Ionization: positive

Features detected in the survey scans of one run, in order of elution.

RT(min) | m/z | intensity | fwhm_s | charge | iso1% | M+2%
7.42 | 184.999 | 9.1e0 | 4 | - | - | -
7.44 | 201.013 | 3.0e1 | 6 | - | - | -
7.44 | 102.093 | 1.8e1 | 16 | - | - | -
7.45 | 396.229 | 8.1e0 | 3 | - | - | -
7.48 | 238.073 | 3.3e1 | 4 | - | - | -
7.48 | 193.127 | 1.1e1 | 3 | - | - | -
7.49 | 147.121 | 4.4e1 | 7 | - | - | -
7.49 | 169.982 | 9.2e0 | 3 | - | - | -
7.50 | 182.995 | 2.1e1 | 3 | - | - | -
7.51 | 283.069 | 2.6e1 | 2 | - | - | -
7.51 | 100.510 | 1.3e1 | 10 | - | - | -
7.51 | 114.980 | 1.1e1 | 5 | - | - | -
7.53 | 507.377 | 4.7e1 | 4 | - | - | -
7.53 | 612.305 | 4.7e1 | 5 | - | - | -
7.54 | 177.132 | 5.7e1 | 6 | - | - | -
7.54 | 683.485 | 4.8e1 | 3 | - | - | -
7.54 | 267.076 | 4.4e1 | 3 | - | - | -
7.54 | 685.452 | 2.9e1 | 4 | - | - | -
7.54 | 135.121 | 2.7e1 | 3 | - | - | -
7.54 | 1097.562 | 2.4e1 | 2 | 1 | 90 | -
7.54 | 389.177 | 2.1e1 | 9 | - | - | -
7.54 | 110.024 | 2.0e1 | 6 | - | - | -
7.54 | 171.103 | 2.0e1 | 4 | - | - | -
7.54 | 301.260 | 2.0e1 | 4 | - | - | -
7.54 | 713.441 | 2.0e1 | 4 | - | - | -
7.54 | 384.164 | 1.3e1 | 4 | - | - | -
7.54 | 185.996 | 1.1e1 | 9 | - | - | -
7.55 | 278.231 | 5.7e1 | 5 | - | - | -
7.55 | 133.106 | 3.7e1 | 4 | - | - | -
7.55 | 685.462 | 2.7e1 | 6 | - | - | -
7.55 | 259.214 | 2.3e1 | 5 | - | - | -
7.55 | 489.363 | 2.3e1 | 3 | - | - | -
7.55 | 171.109 | 2.3e1 | 5 | - | - | -
7.55 | 625.482 | 1.9e1 | 4 | - | - | -
7.55 | 407.184 | 9.1e0 | 4 | - | - | -
7.56 | 159.122 | 4.3e1 | 8 | - | - | -
7.56 | 115.969 | 1.8e1 | 7 | - | - | -
7.57 | 201.008 | 1.6e1 | 6 | - | - | -
7.57 | 768.333 | 1.1e1 | 3 | - | - | -
7.58 | 362.303 | 4.6e1 | 4 | - | - | -
7.58 | 723.396 | 1.3e1 | 6 | - | - | -
7.58 | 125.101 | 1.1e1 | 5 | - | - | -
7.58 | 363.296 | 8.6e0 | 3 | - | - | -
7.60 | 111.988 | 1.2e1 | 6 | - | - | -
7.61 | 387.180 | 3.6e1 | 3 | - | - | -
7.62 | 354.245 | 2.9e1 | 6 | - | - | -
7.63 | 167.148 | 2.2e1 | 6 | - | - | -
7.63 | 497.230 | 1.3e1 | 4 | - | - | -
7.64 | 717.408 | 3.8e1 | 5 | - | - | -
7.64 | 105.072 | 2.8e1 | 6 | - | - | -
7.64 | 133.106 | 5.7e1 | 5 | - | - | -
7.64 | 135.122 | 5.3e1 | 6 | - | - | -
7.64 | 119.089 | 5.2e1 | 7 | - | - | -
7.64 | 137.138 | 4.6e1 | 5 | - | - | -
7.64 | 121.105 | 3.8e1 | 5 | - | - | -
7.64 | 239.076 | 2.3e1 | 4 | - | - | -
7.64 | 620.294 | 1.2e1 | 3 | - | - | -
7.65 | 487.247 | 4.8e1 | 3 | - | - | -
7.65 | 273.085 | 4.1e1 | 4 | - | - | -
7.65 | 270.091 | 2.9e1 | 8 | - | - | -
7.65 | 569.374 | 2.4e1 | 3 | - | - | -
7.65 | 486.267 | 2.1e1 | 4 | - | - | -
7.65 | 719.390 | 1.8e1 | 4 | - | - | -
7.66 | 452.231 | 2.6e1 | 6 | - | - | -
7.66 | 866.400 | 2.2e1 | 4 | - | - | -
7.66 | 467.280 | 1.9e1 | 3 | - | - | -
7.66 | 277.096 | 1.3e1 | 4 | - | - | -
7.67 | 387.172 | 3.2e1 | 5 | - | - | -
7.67 | 123.080 | 1.3e1 | 7 | - | - | -
7.67 | 185.986 | 1.1e1 | 4 | - | - | -
7.69 | 310.104 | 2.0e1 | 3 | - | - | -
7.70 | 155.003 | 3.2e1 | 2 | - | - | -
7.70 | 109.106 | 1.0e1 | 6 | - | - | -
7.70 | 239.069 | 1.4e1 | 3 | - | - | -
7.72 | 271.090 | 5.2e1 | 7 | - | - | -
7.72 | 186.965 | 2.5e1 | 6 | - | - | -
7.73 | 309.109 | 1.6e1 | 6 | - | - | -
7.73 | 749.298 | 1.4e1 | 4 | - | - | -
7.73 | 184.988 | 1.1e1 | 4 | - | - | -
7.74 | 198.164 | 1.5e1 | 4 | - | - | -
7.75 | 115.965 | 1.6e1 | 2 | - | - | -
7.76 | 268.086 | 2.8e1 | 4 | - | - | -
7.79 | 100.511 | 1.5e1 | 2 | - | - | -
7.80 | 158.016 | 9.1e0 | 5 | - | - | -
7.81 | 128.955 | 3.5e1 | 3 | - | - | -
7.81 | 130.973 | 3.7e1 | 22 | - | - | -
7.81 | 113.024 | 9.1e0 | 12 | - | - | -
7.83 | 853.202 | 9.3e0 | 7 | - | - | -
7.83 | 126.969 | 8.1e0 | 5 | - | - | -
7.84 | 128.957 | 4.4e1 | 10 | - | - | -
7.85 | 111.526 | 1.1e1 | 10 | - | - | -
7.86 | 680.273 | 2.6e1 | 6 | - | - | -
7.86 | 112.961 | 1.5e1 | 5 | - | - | -
7.87 | 505.288 | 3.1e1 | 7 | - | - | -
7.87 | 603.361 | 1.5e1 | 3 | - | - | -
7.88 | 697.291 | 8.1e0 | 4 | - | - | -
7.89 | 283.249 | 3.6e1 | 5 | - | - | -
7.89 | 641.262 | 2.3e1 | 7 | - | - | -
7.90 | 607.323 | 5.0e1 | 4 | - | - | -
7.90 | 513.297 | 2.5e1 | 4 | - | - | -
7.90 | 201.012 | 2.2e1 | 5 | - | - | -
7.90 | 312.128 | 1.4e1 | 2 | - | - | -
7.90 | 274.232 | 8.5e0 | 4 | - | - | -
7.91 | 547.303 | 3.8e1 | 7 | 1 | 39 | -
7.91 | 485.291 | 3.1e1 | 7 | - | - | -
7.92 | 299.247 | 3.2e1 | 8 | - | - | -
7.92 | 102.096 | 2.2e1 | 8 | - | - | -
7.92 | 565.298 | 1.9e1 | 4 | - | - | -
7.92 | 184.982 | 8.1e0 | 7 | - | - | -
7.94 | 186.963 | 2.9e1 | 7 | - | - | -
7.94 | 185.990 | 1.4e1 | 5 | - | - | -
7.95 | 584.310 | 8.1e0 | 5 | - | - | -
7.96 | 682.278 | 1.8e1 | 6 | - | - | -
7.97 | 506.288 | 9.0e0 | 6 | - | - | -
7.97 | 112.020 | 3.4e1 | 32 | - | - | -
7.97 | 283.251 | 3.1e1 | 3 | - | - | -
7.97 | 182.990 | 2.8e1 | 6 | - | - | -
7.98 | 115.965 | 1.8e1 | 7 | - | - | -
7.98 | 679.268 | 1.6e1 | 5 | - | - | -
7.99 | 110.024 | 2.3e1 | 7 | - | - | -
7.99 | 142.966 | 8.1e0 | 8 | - | - | -
8.01 | 603.352 | 1.3e1 | 4 | - | - | -
8.02 | 128.959 | 4.1e1 | 9 | - | - | -
8.02 | 201.015 | 2.6e1 | 9 | - | - | -
8.02 | 114.973 | 8.1e0 | 7 | - | - | -
8.03 | 111.989 | 1.5e1 | 3 | - | - | -
8.03 | 273.217 | 8.1e0 | 4 | - | - | -
8.03 | 100.512 | 1.8e1 | 11 | - | - | -
8.05 | 550.314 | 5.4e1 | 3 | - | - | -
8.06 | 115.968 | 2.5e1 | 8 | - | - | -
8.08 | 155.006 | 3.0e1 | 19 | - | - | -
8.09 | 102.094 | 1.8e1 | 9 | - | - | -
8.10 | 110.021 | 2.5e1 | 28 | - | - | -
8.11 | 111.986 | 1.8e1 | 9 | - | - | -
8.11 | 145.938 | 1.1e1 | 6 | - | - | -
8.11 | 602.364 | 1.1e1 | 4 | - | - | -
8.14 | 158.005 | 9.1e0 | 3 | - | - | -
8.19 | 159.974 | 9.1e0 | 8 | - | - | -
8.20 | 186.963 | 3.3e1 | 6 | - | - | -
8.20 | 139.990 | 1.9e1 | 5 | - | - | -
8.21 | 169.986 | 1.7e1 | 9 | - | - | -
8.23 | 111.524 | 1.6e1 | 10 | - | - | -
8.24 | 112.964 | 1.0e1 | 4 | - | - | -
8.26 | 112.522 | 8.7e0 | 11 | - | - | -
8.27 | 115.965 | 1.7e1 | 6 | - | - | -
8.28 | 155.003 | 2.5e1 | 5 | - | - | -
8.28 | 142.978 | 9.1e0 | 5 | - | - | -
8.30 | 130.974 | 3.6e1 | 5 | - | - | -
8.30 | 228.200 | 2.4e1 | 9 | 1 | 21 | -
8.33 | 128.956 | 4.5e1 | 42 | - | - | -
8.33 | 111.987 | 1.7e1 | 6 | - | - | -
8.35 | 102.097 | 2.0e1 | 12 | - | - | -
8.35 | 169.979 | 1.1e1 | 4 | - | - | -
8.35 | 149.959 | 8.1e0 | 3 | - | - | -
8.36 | 155.000 | 3.6e1 | 5 | - | - | -
8.36 | 159.976 | 1.3e1 | 5 | - | - | -
8.36 | 102.093 | 1.6e1 | 11 | - | - | -
8.36 | 115.969 | 1.6e1 | 5 | - | - | -
8.37 | 600.349 | 1.0e1 | 5 | - | - | -
8.38 | 130.973 | 4.4e1 | 9 | - | - | -
8.39 | 182.991 | 2.0e1 | 4 | - | - | -
8.39 | 547.294 | 1.6e1 | 10 | - | - | -
8.40 | 112.964 | 1.2e1 | 5 | - | - | -
8.41 | 158.007 | 1.3e1 | 5 | - | - | -
8.41 | 114.975 | 8.8e0 | 3 | - | - | -
8.41 | 143.964 | 1.4e1 | 7 | - | - | -
8.46 | 155.004 | 4.2e1 | 3 | - | - | -
8.46 | 159.971 | 1.2e1 | 5 | - | - | -
8.47 | 110.521 | 9.1e0 | 4 | - | - | -
8.48 | 303.898 | 9.7e0 | 4 | - | - | -
8.49 | 115.971 | 1.4e1 | 7 | - | - | -
8.50 | 110.024 | 2.1e1 | 6 | - | - | -
8.50 | 113.017 | 9.9e0 | 3 | - | - | -
8.50 | 636.217 | 8.1e0 | 6 | - | - | -
8.52 | 102.093 | 1.9e1 | 6 | - | - | -
8.53 | 201.015 | 2.7e1 | 14 | - | - | -
8.53 | 111.987 | 1.6e1 | 7 | - | - | -
8.57 | 184.994 | 1.3e1 | 6 | - | - | -
8.57 | 111.524 | 1.3e1 | 14 | - | - | -
8.58 | 143.965 | 2.1e1 | 9 | - | - | -
8.59 | 182.981 | 1.9e1 | 5 | - | - | -
8.59 | 113.062 | 1.2e1 | 7 | - | - | -
8.61 | 142.965 | 9.2e0 | 4 | - | - | -
8.61 | 417.237 | 9.1e0 | 6 | - | - | -
8.62 | 115.972 | 1.7e1 | 10 | - | - | -
8.63 | 102.095 | 2.4e1 | 6 | - | - | -
8.63 | 100.512 | 1.5e1 | 3 | - | - | -
8.63 | 185.993 | 1.5e1 | 3 | - | - | -
8.63 | 112.520 | 9.1e0 | 6 | - | - | -
8.67 | 130.012 | 1.0e1 | 6 | - | - | -
8.68 | 115.967 | 1.6e1 | 10 | - | - | -
8.68 | 117.966 | 1.0e1 | 4 | - | - | -
8.68 | 201.014 | 2.4e1 | 4 | - | - | -
8.68 | 242.890 | 8.8e0 | 4 | - | - | -
8.69 | 140.996 | 9.0e0 | 5 | - | - | -
8.70 | 110.021 | 2.5e1 | 39 | - | - | -
8.71 | 112.955 | 1.1e1 | 5 | - | - | -
8.73 | 112.018 | 3.7e1 | 5 | - | - | -
8.73 | 111.527 | 9.1e0 | 3 | - | - | -
8.74 | 139.993 | 1.4e1 | 5 | - | - | -
8.75 | 130.971 | 4.2e1 | 32 | - | - | -
8.75 | 154.999 | 2.4e1 | 8 | - | - | -
8.78 | 143.962 | 2.0e1 | 3 | - | - | -
8.78 | 158.003 | 1.0e1 | 3 | - | - | -
8.78 | 265.110 | 8.1e0 | 4 | - | - | -
8.79 | 100.512 | 1.8e1 | 7 | - | - | -
8.79 | 145.932 | 1.3e1 | 5 | - | - | -
8.79 | 114.974 | 1.0e1 | 14 | - | - | -
8.80 | 337.283 | 1.0e1 | 5 | - | - | -
8.80 | 303.895 | 8.1e0 | 6 | - | - | -
8.82 | 128.954 | 4.5e1 | 3 | - | - | -
8.82 | 102.095 | 2.0e1 | 25 | - | - | -
8.85 | 111.523 | 1.7e1 | 7 | - | - | -
8.85 | 159.970 | 1.1e1 | 5 | - | - | -
8.87 | 115.967 | 1.6e1 | 4 | - | - | -
8.90 | 113.019 | 1.1e1 | 5 | - | - | -
8.91 | 186.968 | 3.1e1 | 3 | - | - | -
8.94 | 201.014 | 2.6e1 | 5 | - | - | -
8.94 | 115.973 | 1.5e1 | 3 | - | - | -
8.94 | 112.522 | 8.1e0 | 8 | - | - | -
8.97 | 137.989 | 9.1e0 | 4 | - | - | -
8.98 | 102.092 | 2.0e1 | 7 | - | - | -
8.98 | 115.969 | 1.5e1 | 3 | - | - | -
8.99 | 159.969 | 1.0e1 | 5 | - | - | -
9.00 | 110.023 | 2.6e1 | 13 | - | - | -
9.01 | 467.236 | 3.3e1 | 4 | - | - | -
9.01 | 420.217 | 1.0e1 | 4 | - | - | -
9.01 | 471.245 | 9.0e0 | 3 | - | - | -
9.01 | 221.053 | 8.1e0 | 5 | - | - | -
9.01 | 121.069 | 5.2e1 | 13 | 1 | 10 | -
9.01 | 143.965 | 1.1e1 | 3 | - | - | -
9.02 | 790.377 | 3.4e1 | 4 | - | - | -
9.02 | 425.145 | 2.5e1 | 5 | - | - | -
9.02 | 139.997 | 2.3e1 | 4 | - | - | -
9.03 | 486.102 | 3.5e1 | 6 | 1 | 40 | -
9.04 | 281.107 | 2.2e1 | 4 | - | - | -
9.05 | 474.264 | 5.1e1 | 7 | - | - | -
9.05 | 185.988 | 1.5e1 | 7 | - | - | -
9.07 | 130.970 | 2.9e1 | 3 | - | - | -
9.07 | 389.195 | 2.8e1 | 4 | - | - | -
9.07 | 201.016 | 2.6e1 | 8 | - | - | -
9.10 | 186.968 | 2.8e1 | 6 | - | - | -
9.11 | 111.524 | 1.5e1 | 12 | - | - | -
9.11 | 158.007 | 1.4e1 | 10 | - | - | -
9.11 | 147.069 | 1.2e1 | 8 | - | - | -
9.11 | 185.000 | 1.1e1 | 5 | - | - | -
9.12 | 366.052 | 1.0e1 | 3 | - | - | -
9.12 | 110.020 | 2.9e1 | 7 | - | - | -
9.14 | 182.992 | 2.5e1 | 13 | - | - | -
9.15 | 409.171 | 5.5e1 | 10 | - | - | -
9.15 | 277.184 | 1.3e1 | 5 | 1 | 15 | -
9.16 | 155.005 | 3.1e1 | 11 | - | - | -
9.18 | 143.965 | 1.4e1 | 4 | - | - | -
9.18 | 404.212 | 3.7e1 | 8 | - | - | -
9.18 | 391.302 | 9.1e0 | 4 | - | - | -
9.20 | 267.132 | 2.4e1 | 5 | - | - | -
9.21 | 114.976 | 1.0e1 | 4 | - | - | -
9.23 | 121.068 | 2.5e1 | 3 | - | - | -
9.24 | 112.522 | 8.1e0 | 10 | - | - | -
9.25 | 467.238 | 1.3e1 | 7 | - | - | -
9.25 | 488.282 | 1.0e1 | 6 | - | - | -
9.27 | 466.226 | 3.1e1 | 3 | - | - | -
9.27 | 110.021 | 2.7e1 | 16 | - | - | -
9.28 | 474.263 | 2.7e1 | 3 | - | - | -
9.28 | 113.018 | 9.0e0 | 4 | - | - | -
9.28 | 417.252 | 8.1e0 | 3 | - | - | -
9.31 | 102.095 | 1.8e1 | 6 | - | - | -
9.31 | 158.006 | 1.2e1 | 13 | - | - | -
9.31 | 112.965 | 1.1e1 | 6 | - | - | -
9.31 | 185.990 | 1.0e1 | 5 | - | - | -
9.32 | 111.986 | 1.8e1 | 9 | - | - | -
9.34 | 107.072 | 8.1e0 | 6 | - | - | -
9.34 | 159.977 | 8.1e0 | 4 | - | - | -
9.36 | 241.892 | 2.0e1 | 6 | - | - | -
9.36 | 113.021 | 9.1e0 | 8 | - | - | -
9.38 | 201.014 | 2.6e1 | 5 | - | - | -
9.43 | 139.989 | 2.1e1 | 5 | - | - | -
9.45 | 102.092 | 1.4e1 | 4 | - | - | -
9.45 | 140.991 | 1.1e1 | 4 | - | - | -
9.45 | 275.207 | 1.0e1 | 4 | - | - | -
9.48 | 128.958 | 3.5e1 | 8 | - | - | -
9.49 | 169.984 | 1.1e1 | 13 | - | - | -
9.49 | 171.998 | 8.1e0 | 5 | - | - | -
9.52 | 114.974 | 9.1e0 | 7 | - | - | -
9.54 | 184.988 | 1.5e1 | 2 | - | - | -
9.54 | 111.989 | 1.4e1 | 9 | - | - | -
9.56 | 139.994 | 2.1e1 | 5 | - | - | -
9.56 | 275.211 | 1.2e1 | 7 | - | - | -
9.56 | 101.077 | 9.1e0 | 13 | - | - | -
9.56 | 112.519 | 8.1e0 | 10 | - | - | -
9.57 | 115.970 | 1.9e1 | 18 | - | - | -
9.58 | 159.977 | 1.3e1 | 3 | - | - | -
9.59 | 201.013 | 2.5e1 | 4 | - | - | -
9.59 | 184.991 | 1.6e1 | 6 | - | - | -
9.60 | 100.512 | 2.4e1 | 39 | - | - | -
9.61 | 130.971 | 3.6e1 | 15 | - | - | -
9.61 | 102.096 | 2.0e1 | 15 | - | - | -
9.62 | 154.997 | 2.7e1 | 4 | - | - | -
9.62 | 172.002 | 8.1e0 | 3 | - | - | -
9.65 | 110.022 | 3.4e1 | 13 | - | - | -
9.67 | 111.523 | 1.3e1 | 7 | - | - | -
9.67 | 125.981 | 8.1e0 | 4 | - | - | -
9.68 | 155.002 | 2.9e1 | 14 | - | - | -
9.68 | 114.976 | 8.2e0 | 3 | - | - | -
9.70 | 141.000 | 1.3e1 | 4 | - | - | -
9.71 | 128.955 | 3.7e1 | 13 | - | - | -
9.72 | 185.990 | 1.3e1 | 4 | - | - | -
9.72 | 184.991 | 1.6e1 | 3 | - | - | -
9.72 | 143.967 | 1.2e1 | 4 | - | - | -
9.74 | 183.086 | 3.2e1 | 9 | - | - | -
9.74 | 113.021 | 9.1e0 | 4 | - | - | -
9.75 | 303.897 | 8.1e0 | 2 | - | - | -
9.78 | 186.967 | 3.0e1 | 6 | - | - | -
9.78 | 112.524 | 9.5e0 | 5 | - | - | -
9.79 | 143.958 | 1.0e1 | 2 | - | - | -
9.83 | 182.988 | 2.6e1 | 3 | - | - | -
9.83 | 111.986 | 1.5e1 | 8 | - | - | -
9.87 | 169.984 | 1.7e1 | 7 | - | - | -
9.88 | 143.962 | 1.3e1 | 4 | - | - | -
9.89 | 100.512 | 2.5e1 | 25 | - | - | -
9.90 | 130.970 | 2.7e1 | 3 | - | - | -
9.90 | 139.993 | 2.0e1 | 3 | - | - | -
9.90 | 112.964 | 1.0e1 | 6 | - | - | -
9.93 | 128.958 | 3.4e1 | 15 | - | - | -
9.93 | 184.993 | 2.0e1 | 8 | - | - | -
9.93 | 183.088 | 1.8e1 | 3 | - | - | -
9.93 | 417.239 | 1.1e1 | 3 | - | - | -
9.94 | 143.967 | 1.9e1 | 11 | - | - | -
9.94 | 155.005 | 3.0e1 | 12 | - | - | -
9.96 | 415.222 | 5.5e1 | 12 | - | - | -
9.97 | 186.965 | 3.8e1 | 6 | - | - | -
9.97 | 182.985 | 2.5e1 | 6 | - | - | -
9.97 | 139.996 | 1.7e1 | 6 | - | - | -
9.97 | 113.019 | 1.0e1 | 8 | - | - | -
9.99 | 113.022 | 1.0e1 | 5 | - | - | -
10.00 | 115.966 | 1.7e1 | 8 | - | - | -
10.00 | 128.956 | 3.8e1 | 5 | - | - | -
10.00 | 101.077 | 1.4e1 | 7 | - | - | -
10.01 | 157.004 | 8.1e0 | 4 | - | - | -
10.02 | 241.884 | 1.4e1 | 6 | - | - | -
10.03 | 182.982 | 2.7e1 | 4 | - | - | -
10.03 | 460.271 | 2.4e1 | 4 | - | - | -
10.03 | 111.526 | 2.0e1 | 7 | - | - | -
10.04 | 158.008 | 1.2e1 | 8 | - | - | -
10.04 | 191.187 | 1.1e1 | 4 | - | - | -
10.05 | 346.310 | 3.1e1 | 4 | - | - | -
10.07 | 182.987 | 3.2e1 | 5 | - | - | -
10.07 | 366.376 | 1.1e1 | 6 | - | - | -
10.09 | 143.962 | 1.6e1 | 9 | - | - | -
10.11 | 113.017 | 1.0e1 | 5 | - | - | -
10.11 | 182.991 | 2.9e1 | 4 | - | - | -
10.11 | 460.285 | 2.3e1 | 4 | - | - | -
10.11 | 318.304 | 1.8e1 | 10 | - | - | -
10.11 | 130.012 | 9.3e0 | 5 | - | - | -
10.11 | 112.969 | 9.1e0 | 7 | - | - | -
10.12 | 337.250 | 3.8e1 | 4 | - | - | -
10.12 | 158.004 | 1.0e1 | 2 | - | - | -
10.13 | 159.972 | 1.0e1 | 5 | - | - | -
10.14 | 346.305 | 5.4e1 | 19 | - | - | -
10.14 | 102.094 | 1.6e1 | 11 | - | - | -
10.15 | 367.157 | 4.5e1 | 3 | - | - | -
10.15 | 695.424 | 2.7e1 | 5 | - | - | -
10.15 | 515.324 | 2.3e1 | 3 | - | - | -
10.15 | 229.155 | 1.0e1 | 3 | - | - | -
10.15 | 141.004 | 9.1e0 | 6 | - | - | -
10.16 | 415.223 | 3.7e1 | 3 | - | - | -
10.16 | 460.278 | 3.4e1 | 5 | 1 | 35 | -
10.16 | 128.958 | 3.1e1 | 9 | - | - | -
10.16 | 155.000 | 3.0e1 | 10 | - | - | -
10.16 | 201.013 | 2.1e1 | 8 | - | - | -
10.16 | 135.123 | 2.0e1 | 10 | - | - | -
10.16 | 732.299 | 1.7e1 | 3 | 1 | 53 | -
10.16 | 678.392 | 1.5e1 | 5 | - | - | -
10.16 | 111.986 | 1.4e1 | 7 | - | - | -
10.16 | 191.186 | 1.5e1 | 6 | - | - | -
10.16 | 387.198 | 9.1e0 | 4 | - | - | -
10.17 | 354.279 | 4.8e1 | 10 | - | - | -
10.17 | 615.310 | 1.2e1 | 3 | - | - | -
10.18 | 515.329 | 2.8e1 | 5 | - | - | -
10.18 | 516.317 | 9.1e0 | 5 | - | - | -
10.19 | 112.522 | 1.5e1 | 11 | - | - | -
10.19 | 165.987 | 1.0e1 | 6 | - | - | -
10.20 | 261.233 | 4.2e1 | 3 | - | - | -
10.22 | 115.965 | 1.7e1 | 4 | - | - | -
10.23 | 360.315 | 2.7e1 | 5 | - | - | -
10.23 | 368.159 | 2.5e1 | 5 | - | - | -
10.23 | 446.264 | 2.2e1 | 14 | - | - | -
10.23 | 143.968 | 2.1e1 | 8 | - | - | -
10.25 | 158.968 | 5.9e1 | 16 | - | - | -
10.25 | 115.971 | 1.7e1 | 9 | - | - | -
10.26 | 460.274 | 3.1e1 | 4 | - | - | -
10.26 | 130.971 | 2.4e1 | 13 | - | - | -
10.27 | 318.299 | 1.6e1 | 5 | - | - | -
10.27 | 158.007 | 1.2e1 | 10 | - | - | -
10.27 | 477.289 | 3.6e1 | 3 | - | - | -
10.30 | 367.652 | 2.1e1 | 7 | - | - | -
10.31 | 360.323 | 2.6e1 | 4 | - | - | -
10.31 | 572.238 | 1.0e1 | 3 | - | - | -
10.31 | 159.979 | 9.1e0 | 5 | - | - | -
10.32 | 110.020 | 2.7e1 | 7 | - | - | -
